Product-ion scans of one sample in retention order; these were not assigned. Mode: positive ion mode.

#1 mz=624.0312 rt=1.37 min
477.9880 39
540.0042 111
558.0150 43
622.0281 999

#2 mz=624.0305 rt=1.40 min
477.9875 45
540.0052 117
558.0151 34
622.0281 999

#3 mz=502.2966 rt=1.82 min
65.0549 113
110.0721 156
120.0857 127
129.1014 151
156.1191 115
157.0999 163
158.0941 183
167.0956 122
171.1121 186
175.1155 408
176.1154 250
187.1404 258
209.0704 122
215.1026 306
215.1369 170
232.0156 150
258.1443 276
260.1876 143
271.9220 115
272.1816 115
365.2243 125
375.4500 118
379.1960 133
391.8763 113
401.1575 118
413.2442 120
458.2686 135
502.2944 999

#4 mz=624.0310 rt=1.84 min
477.9874 42
540.0043 105
558.0142 31
622.0283 999

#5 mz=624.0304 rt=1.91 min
477.9889 46
540.0043 111
558.0148 36
622.0285 999

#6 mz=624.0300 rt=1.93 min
393.9689 35
477.9887 45
540.0049 136
558.0143 44
622.0281 999

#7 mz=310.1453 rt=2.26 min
100.0206 140
120.0818 154
136.0731 96
136.9332 94
141.0670 100
146.0269 999
147.0543 186
151.0844 102
155.1130 105
165.0967 100
174.0185 104
174.0579 96
175.1198 116
176.0672 174
178.1355 102
181.1016 113
186.0608 94
191.0835 94
192.1413 100
196.0564 104
220.0806 104
224.1111 126
237.1332 149
244.1294 125
259.1506 160
277.1783 154
288.2000 143
310.1474 466

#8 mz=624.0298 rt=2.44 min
477.9887 43
540.0050 115
558.0145 36
622.0279 999

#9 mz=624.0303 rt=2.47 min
475.9918 31
477.9887 46
540.0044 108
558.0159 41
622.0283 999

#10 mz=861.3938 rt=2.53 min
220.1042 134
243.1367 140
258.1118 211
273.1169 451
310.6990 197
329.1346 210
347.1537 233
368.1895 152
369.1383 192
387.1678 220
388.2064 166
467.0145 138
476.1947 200
487.2413 143
497.2368 199
515.2504 192
532.2781 138
552.1050 150
557.2465 152
625.2790 163
626.9903 138
643.2993 206
644.2844 229
686.3400 129
772.3468 208
773.3591 159
814.4088 184
861.3946 999

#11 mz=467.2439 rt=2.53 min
110.0718 141
112.0791 164
120.0832 162
127.0475 159
129.1016 232
136.0753 203
138.0535 131
158.0904 158
175.1166 226
191.0820 130
195.0771 144
197.1029 140
212.1434 137
226.1219 134
253.1753 183
256.1460 126
296.1639 201
297.0620 175
318.2162 196
331.1904 123
335.1912 129
362.2054 200
363.2113 170
376.0904 134
383.2136 138
423.2535 123
425.2379 230
467.2460 999

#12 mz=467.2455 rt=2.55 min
110.0671 142
115.0917 85
129.1034 89
136.0745 119
144.0760 84
148.0574 104
155.0876 103
162.0526 100
166.0615 90
173.0918 79
175.0729 91
183.1428 82
191.1156 101
207.1295 96
231.0676 99
252.1686 104
271.1015 102
296.1248 103
318.2148 89
319.2339 80
335.1172 81
358.1523 93
362.2083 262
363.2022 137
379.2673 81
423.2508 151
425.2372 115
467.2466 999

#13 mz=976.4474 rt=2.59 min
98.0362 85
195.0936 76
259.1037 80
288.1497 82
307.0336 74
314.1736 97
345.1971 74
430.1688 74
452.0857 85
459.2368 115
464.1503 75
483.2079 104
501.2018 95
514.4071 80
531.3265 81
542.8061 85
543.9937 72
579.1873 75
622.0315 74
677.1789 87
702.1343 81
718.3587 74
728.7657 77
731.0670 79
731.9874 82
756.8890 82
802.7229 82
976.4404 999

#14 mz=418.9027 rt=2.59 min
102.0532 205
110.0687 215
112.0873 288
113.0722 234
129.0656 215
129.1005 999
136.0749 782
137.0787 281
155.1149 212
159.0704 196
169.1328 405
173.0559 224
175.1176 349
181.0929 286
183.1518 186
185.0882 212
195.1125 215
197.0938 205
197.1279 203
199.1077 269
200.1386 205
213.0838 235
231.0986 207
235.1364 281
255.1447 222
272.1679 252
310.1310 229
378.1737 200

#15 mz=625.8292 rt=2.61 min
369.2118 34
393.9667 53
413.9759 48
415.9673 38
477.9850 37
478.9917 50
540.0042 75
541.0068 149
558.0181 35
559.0121 61
622.0270 269
623.0292 999
624.0305 257

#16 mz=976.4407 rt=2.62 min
186.0850 96
211.1042 103
230.1521 104
272.1519 96
304.1530 101
330.1375 104
343.2059 207
346.1549 99
350.1580 98
354.1055 114
357.1455 110
488.7316 96
499.1767 107
521.2642 110
529.2440 110
530.1071 109
530.4187 99
535.2147 101
555.7636 107
597.2976 161
666.6089 104
695.2484 125
701.5703 123
717.2285 122
770.2692 101
773.1231 133
951.0806 103
976.4388 999

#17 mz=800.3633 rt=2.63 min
133.0611 155
169.0936 206
183.1098 154
187.0697 164
201.0877 142
201.1218 367
202.1225 172
211.1034 185
227.1037 164
229.1162 999
230.1180 139
251.1031 134
258.0988 160
259.0883 144
301.1482 786
302.1505 200
310.1671 157
328.1807 195
330.1225 152
358.1659 292
610.6892 144
622.0350 145
631.5302 134
686.2901 208
700.3301 167
701.2909 135
792.3478 162
800.3729 272

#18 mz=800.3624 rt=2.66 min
102.0558 208
129.1008 204
140.0789 227
169.0994 259
183.1146 238
201.1221 765
204.0916 169
211.1088 347
229.1157 956
230.1208 277
259.0890 189
284.1254 186
301.1506 999
302.1526 277
310.1779 202
328.1816 186
358.1559 478
409.1466 176
429.2401 165
439.2131 251
457.2353 214
528.2642 169
612.2719 171
614.7731 257
622.0359 189
636.7679 234
643.3024 169
691.4070 163

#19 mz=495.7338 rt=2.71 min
110.0708 103
116.0716 123
120.0796 999
121.0830 143
129.0655 129
129.1021 135
132.0741 97
136.0760 214
159.0950 143
171.0802 176
173.0514 117
175.1223 124
177.1020 238
185.0922 116
199.1030 113
212.1626 103
215.1307 101
226.1539 99
227.1254 104
244.1308 118
245.0680 106
255.1457 329
272.1659 130
273.1752 99
343.2085 210
354.2028 148
472.2456 248
473.2503 118

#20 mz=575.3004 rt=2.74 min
129.1004 438
155.0776 238
158.0898 200
169.0963 299
185.1631 999
186.1647 241
189.0864 349
200.1005 212
213.1617 435
214.1160 205
216.1337 212
217.0843 377
234.1439 365
258.0710 189
272.0795 188
290.0960 328
300.1886 179
312.1476 202
333.2121 265
374.1731 218
383.1224 181
389.1693 179
432.2718 186
470.1518 341
488.1614 250
489.1619 199
499.2188 204
506.1713 402

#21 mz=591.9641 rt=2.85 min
102.0573 343
106.0499 626
110.0698 859
129.1016 999
130.1031 367
183.1508 499
187.0712 367
195.1120 530
199.0700 481
203.1134 371
211.1417 375
216.1328 789
217.0838 463
230.1155 328
240.0963 371
240.1326 748
241.0775 493
257.1255 375
258.1089 656
261.1221 332
274.1014 332
303.1429 940
314.6865 367
479.2183 463
496.2521 385
525.2622 359
540.2587 324
590.2512 489

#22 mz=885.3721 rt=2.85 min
168.0661 523
200.0994 610
204.0847 472
216.0967 389
239.0947 385
242.1180 507
304.1656 437
324.1726 397
340.1498 464
344.1442 429
358.1629 480
358.1780 374
361.1517 397
384.1583 374
410.1643 381
415.1905 496
462.2014 381
470.2320 590
505.1953 354
546.2366 999
619.2941 535
630.2589 374
647.2770 893
697.3677 366
704.2852 362
742.8936 456
782.3730 405
885.3738 944

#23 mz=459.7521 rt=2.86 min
110.0690 248
120.0795 731
127.0858 246
129.1013 999
136.0735 388
175.1185 282
178.0600 191
183.1469 194
189.0669 184
197.1286 184
209.1378 187
215.1356 186
220.0806 194
221.1259 187
240.1327 279
244.0958 187
244.1597 177
249.1191 221
253.0970 181
258.1436 208
265.1257 174
269.1159 184
272.1546 172
292.1296 186
310.1158 214
369.1775 174
399.2703 179
458.2010 246

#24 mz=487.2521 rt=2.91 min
102.0561 490
110.0724 602
129.0640 391
129.1010 999
136.0780 334
146.0632 800
174.0552 434
175.1171 598
185.0935 314
197.1282 316
199.1066 459
201.0958 304
201.1175 422
227.1020 314
229.1204 539
231.0436 324
240.1362 309
244.1662 336
251.1489 296
263.1179 309
275.2016 592
288.0538 291
303.1041 397
321.1886 289
351.1469 304
355.1943 371
392.2259 314
394.1965 294

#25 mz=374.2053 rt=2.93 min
98.0584 123
104.0527 490
110.0708 294
120.0789 235
129.1023 999
130.0878 230
136.0753 324
146.0633 577
147.1124 306
155.0819 118
157.0939 148
159.0747 291
169.0933 142
173.1272 446
174.0579 191
185.0932 159
186.1207 217
190.1193 131
213.0823 138
229.1535 362
238.1236 120
240.1711 142
243.0851 202
256.1377 121
260.1978 144
275.2071 250
301.1577 168
369.2137 131

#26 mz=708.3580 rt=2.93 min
106.0487 217
129.1015 999
183.1475 293
185.0883 216
187.1434 154
200.1006 174
211.1409 216
212.1007 215
217.0820 236
240.0938 286
240.1308 242
258.1065 193
258.1407 175
313.1833 213
323.1691 158
341.1386 166
387.1524 167
424.2106 153
442.2292 205
471.2423 158
474.2022 158
480.2411 303
480.7424 290
514.2594 177
571.3070 283
585.3090 326
585.8110 225
708.3568 225

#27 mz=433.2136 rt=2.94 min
110.0714 512
120.0777 313
125.0664 204
129.1021 770
143.0814 227
144.0633 390
147.1107 204
154.0502 500
167.0858 227
171.0783 234
173.0934 281
173.1278 473
183.1080 227
185.1231 264
189.0872 622
201.1248 193
215.1378 403
217.1102 202
218.1041 245
229.1538 999
230.1548 331
235.0838 237
240.0887 208
253.0951 315
281.1322 202
312.1349 200
342.1012 204
367.1286 232

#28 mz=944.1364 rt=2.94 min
101.0726 200
129.1019 231
155.0789 138
258.1066 186
313.1837 161
317.1218 132
369.1790 119
398.1570 115
473.1917 122
480.7434 131
528.7800 113
571.3201 218
571.8143 153
585.3096 199
585.8094 178
588.2897 127
717.3416 152
741.4030 126
831.4063 121
903.1277 138
913.4904 129
924.3732 125
938.4641 159
938.7902 238
941.4382 122
942.3881 194
942.4507 115
944.1407 999

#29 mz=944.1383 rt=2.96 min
112.0497 177
129.1011 364
185.1198 167
187.0705 249
204.0925 152
216.0925 146
240.1414 147
345.1543 144
470.2115 144
473.1966 139
491.2086 226
497.2484 166
520.7415 155
528.7727 147
571.8031 190
585.3110 220
619.2989 153
775.3759 142
805.9404 178
830.8793 183
830.9167 177
831.9140 155
846.7764 172
913.9795 139
937.7858 158
938.7990 156
942.3840 201
944.1382 999

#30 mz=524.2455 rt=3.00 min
110.0714 638
112.0808 241
120.0806 999
121.0849 206
129.0658 212
129.0997 500
130.0897 253
130.1046 239
136.0731 282
158.0928 218
166.0572 282
167.0816 222
173.0919 229
175.1141 251
187.1061 220
199.1066 297
200.0970 229
205.0758 220
213.0941 247
217.0795 206
231.0981 222
259.0974 210
263.0938 319
276.1328 235
326.1760 212
327.1870 206
328.6962 245
414.2404 363

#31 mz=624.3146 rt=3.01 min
393.9702 40
455.9866 32
475.9915 38
477.9890 57
540.0048 143
558.0151 53
622.0287 999

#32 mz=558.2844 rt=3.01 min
102.0549 343
110.0713 255
129.1015 999
136.0747 287
140.0689 282
157.0975 294
167.0824 372
183.1503 449
185.0909 427
197.1268 265
198.0875 271
198.1246 293
199.1076 271
203.1010 758
204.1034 323
213.0845 264
215.1368 284
226.1156 291
230.1096 581
231.0961 642
240.1296 374
243.1384 299
258.1423 485
276.1510 293
387.1861 435
406.2039 270
498.2179 269
533.2573 262

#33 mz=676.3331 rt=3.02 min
102.0564 227
106.0487 236
129.1021 978
159.0751 209
185.0907 401
187.0696 326
195.0765 202
203.1011 999
213.0847 203
216.1333 258
222.1239 252
226.1172 258
230.1090 399
231.0944 766
240.1330 469
258.1082 261
313.1855 301
332.1413 319
359.1551 235
368.1874 205
416.1901 277
416.6878 221
424.2179 292
442.2241 313
464.7229 461
465.2260 267
487.2478 197
543.2748 208

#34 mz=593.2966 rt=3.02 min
102.0524 291
110.0713 509
120.0806 433
129.1010 999
136.0753 465
139.0863 299
157.0980 607
169.0946 355
185.0898 414
186.0819 548
212.1062 397
213.0797 372
215.1377 512
217.0790 519
222.1214 321
230.1137 683
240.1336 629
271.1422 433
281.1649 294
282.1330 304
313.1822 321
324.6744 340
337.1542 330
338.1683 372
372.1919 321
442.2275 421
450.1723 321
590.2625 365

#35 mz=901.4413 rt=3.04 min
129.1020 175
187.0700 115
203.1014 274
217.0792 138
230.1130 126
231.0964 496
240.1328 98
258.1076 96
313.1851 195
359.1570 143
417.2012 86
442.2114 100
464.7210 116
491.2122 87
514.2585 88
589.2418 111
619.3012 127
717.3394 85
741.8696 115
824.7428 92
825.0679 91
830.9063 106
831.3895 355
831.9056 102
832.3835 84
895.4436 86
895.7656 88
901.4452 999

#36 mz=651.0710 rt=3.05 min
129.1011 999
136.0740 349
140.0693 836
157.0930 387
167.0795 391
173.1281 341
187.0699 379
203.1033 413
213.0874 391
216.1320 522
217.0815 425
222.1214 469
226.1147 349
230.1118 381
240.0975 700
240.1306 696
243.1449 445
258.1085 451
306.1444 355
340.1979 349
341.1409 413
424.2210 343
442.2259 568
470.1868 441
514.2682 401
543.2641 357
598.2837 467
616.2875 395

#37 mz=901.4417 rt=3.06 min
129.1011 257
185.0895 83
187.0718 81
203.1023 349
217.0794 76
230.1115 91
231.0965 335
240.1332 105
258.1110 121
313.1842 224
359.1577 82
359.1869 75
456.2147 95
464.7195 85
465.2162 88
543.2743 167
589.2444 111
619.2967 128
643.2878 95
778.3802 78
792.3901 86
813.3712 99
830.9025 124
831.3825 236
832.3936 162
895.1040 83
895.7681 82
901.4449 999

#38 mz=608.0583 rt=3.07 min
110.0695 234
129.1011 874
130.0836 240
159.1124 257
168.0633 260
183.1454 289
185.0892 512
195.0790 270
199.1412 279
203.1016 894
212.1046 236
213.0854 309
213.1229 313
215.1355 262
216.1335 315
230.1110 624
231.0945 999
240.0930 230
240.1354 437
259.0984 266
279.1298 343
312.1453 290
341.1537 289
369.1785 236
451.1400 240
457.2107 238
457.2420 230
500.2510 369

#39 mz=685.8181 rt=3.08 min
102.0531 230
127.0874 216
129.1002 520
140.0670 256
146.0874 200
147.1140 195
155.0801 256
183.1462 216
185.0908 413
187.0674 209
187.1090 223
195.1104 256
203.0991 482
215.1389 270
216.1308 213
230.1174 250
231.0956 381
240.1348 204
258.1441 198
283.1390 241
283.1750 290
304.1078 241
341.1594 202
372.1867 240
416.1848 325
439.2221 195
622.0266 999
677.6530 286

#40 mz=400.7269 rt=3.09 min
98.0599 216
110.0717 319
120.0822 285
126.0558 588
129.1010 544
130.0866 427
136.0731 435
143.1167 221
147.1135 999
157.0947 194
170.0915 435
171.0748 370
173.1243 449
175.1182 219
180.0716 171
183.1480 627
198.0882 299
199.0684 255
201.1220 524
211.1416 205
215.1364 230
226.0806 196
254.1866 171
260.1954 480
326.1689 851
327.1704 192
375.2240 288
380.2224 170

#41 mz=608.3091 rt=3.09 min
102.0561 373
129.1011 999
130.0892 214
131.0894 214
136.0753 284
140.0678 285
157.0958 287
181.0570 232
181.0953 200
183.1471 307
185.0954 303
196.1069 221
203.1003 487
213.0861 385
222.1260 223
226.1172 298
226.1515 241
230.1173 250
231.0898 327
240.1336 262
244.1242 243
258.1089 200
258.1431 291
294.1606 216
368.1817 228
422.1715 234
425.2221 212
525.2476 209

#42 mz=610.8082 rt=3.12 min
104.0517 315
110.0698 418
129.1013 999
136.0741 511
147.1143 418
153.0647 386
157.0601 259
169.0641 261
171.1117 315
175.1245 425
185.0897 296
213.1213 589
214.1160 300
217.0776 283
226.1140 335
231.0967 286
233.0536 303
242.1084 366
258.1436 450
259.1437 269
272.1317 315
284.1313 271
286.1488 442
341.1744 562
378.1699 276
470.1985 266
524.7731 288
610.8076 398

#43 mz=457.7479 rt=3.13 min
110.0725 369
120.0801 299
129.1013 585
132.0779 446
143.1159 456
147.1137 565
158.0887 323
159.0952 266
159.1140 270
167.0781 303
169.0981 262
171.1129 343
173.1289 428
175.1189 521
181.0576 371
183.1484 476
184.1555 258
185.1605 291
201.1200 416
209.0532 460
211.1463 396
226.0816 271
226.1156 309
243.1071 335
306.1080 256
313.1209 307
326.1710 999
413.1962 466

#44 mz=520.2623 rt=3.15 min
116.0672 379
120.0817 390
129.1017 946
136.0739 587
143.1175 678
169.1298 404
171.1093 766
175.1187 686
181.0633 418
181.0956 515
185.0903 526
187.1045 567
197.1263 858
199.1083 385
200.1372 410
211.1543 512
213.0827 592
215.1349 587
228.1809 554
263.1363 426
274.1028 650
301.1872 376
314.1298 470
458.7565 440
459.2545 365
460.2036 462
473.2459 426
518.3107 999

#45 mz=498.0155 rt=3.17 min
102.0534 73
116.0710 69
129.1013 499
130.0875 74
142.1250 92
143.1163 89
167.1160 64
169.1331 130
171.1116 242
173.1275 115
187.1429 999
188.1461 70
195.0737 74
196.1130 64
199.1039 88
212.1384 64
213.0883 68
213.1193 88
215.1375 240
227.1080 100
230.1497 79
231.0982 76
240.1353 69
241.0836 72
255.1414 67
359.1873 124
369.1701 68
456.2507 71

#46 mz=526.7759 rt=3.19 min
102.0552 574
110.0691 695
115.0871 374
129.0665 431
129.1014 887
130.1043 856
136.0776 638
143.0820 495
143.1212 387
167.1175 396
169.1338 422
170.0902 350
171.0751 504
171.1119 530
185.0895 478
187.0712 365
187.1435 999
197.1248 594
199.1100 557
212.1363 491
213.1246 500
215.1362 486
216.0954 502
222.1203 400
230.1483 662
233.0889 354
240.1327 535
327.1991 473

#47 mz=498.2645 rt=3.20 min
101.0733 152
110.0693 218
116.0748 106
120.0777 116
129.1019 527
130.1028 116
142.1237 107
167.1203 143
171.1123 258
185.0928 146
187.1427 999
188.1437 164
195.1083 128
196.1074 161
199.0800 139
199.1092 116
201.1184 118
203.1030 116
213.0893 139
215.1362 189
230.1477 134
231.0975 106
240.1000 146
240.1351 157
241.0802 116
258.1425 159
356.1655 111
456.2567 162

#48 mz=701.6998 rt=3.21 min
129.1016 999
136.0731 346
143.0803 449
171.0773 444
185.0894 343
187.1395 318
188.1018 666
195.1104 305
197.0995 307
198.0865 779
199.0673 410
199.1082 349
213.0831 328
215.1383 467
216.0961 826
230.1138 333
240.1310 444
258.1089 583
259.0967 354
342.1253 312
369.1779 346
409.1817 305
456.2402 361
470.2289 346
630.0042 382
652.6652 382
699.3386 349
701.7049 823

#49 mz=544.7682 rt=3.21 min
102.0516 487
110.0700 424
129.1024 578
141.1046 333
150.0565 360
155.0405 455
155.0766 436
169.0973 343
172.0698 365
173.0547 353
173.1241 507
175.0823 358
183.1112 384
186.1212 433
201.1236 999
229.1169 874
234.1447 350
244.0956 321
245.0795 411
252.1028 382
260.1935 556
269.1237 321
301.1101 387
326.1689 703
355.1656 365
374.2119 470
375.2226 588
413.1998 541

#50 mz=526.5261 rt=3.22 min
129.0670 421
129.1014 999
130.0479 319
136.0763 321
147.1140 345
170.0900 302
171.0775 347
171.1088 564
181.1285 302
187.1422 304
188.1007 464
195.1117 316
197.1264 319
199.1050 331
211.1425 380
213.0864 328
215.1384 321
216.0961 283
229.1465 338
231.0946 350
240.1321 342
244.1669 331
249.1226 338
276.1392 300
284.1586 321
300.1081 338
331.1469 309
473.2206 285

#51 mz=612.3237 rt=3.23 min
110.0696 232
129.1013 711
130.0871 157
136.0752 243
147.0764 176
171.0724 165
176.1067 166
183.1444 137
185.0890 184
201.1191 134
203.1026 205
216.0934 180
224.1011 171
229.1128 144
230.1208 135
235.1420 150
237.1231 999
240.0970 195
240.1313 268
263.1394 132
265.1152 307
297.1160 191
364.1840 181
368.1522 134
371.2216 150
513.2298 144
595.3175 160
612.3220 175

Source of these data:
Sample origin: Mus musculus
Acquired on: maXis
Preparation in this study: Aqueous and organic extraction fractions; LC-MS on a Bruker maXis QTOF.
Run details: extract: aqueous
Data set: Mouse dataset
